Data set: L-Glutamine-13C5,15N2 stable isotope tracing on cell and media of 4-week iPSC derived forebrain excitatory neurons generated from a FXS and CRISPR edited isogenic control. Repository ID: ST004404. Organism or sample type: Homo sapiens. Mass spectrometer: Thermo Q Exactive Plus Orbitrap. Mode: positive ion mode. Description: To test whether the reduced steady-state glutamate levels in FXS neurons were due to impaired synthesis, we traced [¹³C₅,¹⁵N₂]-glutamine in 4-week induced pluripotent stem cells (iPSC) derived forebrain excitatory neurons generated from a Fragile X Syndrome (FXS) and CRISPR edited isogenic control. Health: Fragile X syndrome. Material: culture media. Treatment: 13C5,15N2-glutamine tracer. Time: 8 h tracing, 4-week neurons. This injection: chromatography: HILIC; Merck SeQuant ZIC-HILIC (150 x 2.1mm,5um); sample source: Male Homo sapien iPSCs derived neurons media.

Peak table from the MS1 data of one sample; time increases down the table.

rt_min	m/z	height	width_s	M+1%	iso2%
11.72	211.108	4.1e4	12	-	-
11.74	138.066	1.5e5	80	-	-
11.74	209.154	6.1e4	56	-	-
11.74	268.212	5.9e4	45	-	-
11.74	212.106	5.2e4	33	-	-
11.74	174.113	5.2e4	120	-	-
11.74	311.269	4.7e4	30	-	-
11.74	107.071	4.4e4	22	-	-
11.74	194.154	4.3e4	17	-	-
11.74	86.084	4.2e4	12	-	-
11.74	150.027	4.1e4	17	-	-
11.74	160.181	4.0e4	9	-	-
11.77	98.072	5.4e5	78	-	-
11.77	161.129	3.3e5	20	-	-
11.77	140.082	3.0e5	88	-	-
11.77	237.164	6.3e4	35	-	-
11.77	159.077	6.2e4	101	-	-
11.77	357.224	4.9e4	12	-	-
11.77	164.107	4.7e4	42	-	-
11.77	220.206	3.5e4	13	-	-
11.77	117.139	3.4e4	7	-	-
11.79	117.091	4.9e4	19	-	-
11.79	405.009	4.5e4	10	-	-
11.79	195.113	3.7e4	19	-	-
11.81	96.056	6.1e4	90	-	-
11.81	181.108	5.3e4	43	-	-
11.81	205.086	5.1e4	62	-	-
11.81	88.073	4.2e4	14	-	-
11.81	126.075	4.1e4	12	-	-
11.81	183.102	4.0e4	13	-	-
11.84	104.071	6.1e5	130	-	-
11.84	144.102	2.6e5	26	-	-
11.84	157.170	1.6e5	59	-	-
11.84	523.998	1.5e5	25	32	-
11.84	243.158	1.1e5	19	-	-
11.84	177.113	5.6e4	69	-	-
11.84	85.040	5.1e4	36	-	-
11.84	290.269	4.9e4	117	-	-
11.84	119.090	4.0e4	13	-	-
11.86	218.984	1.5e5	92	-	-
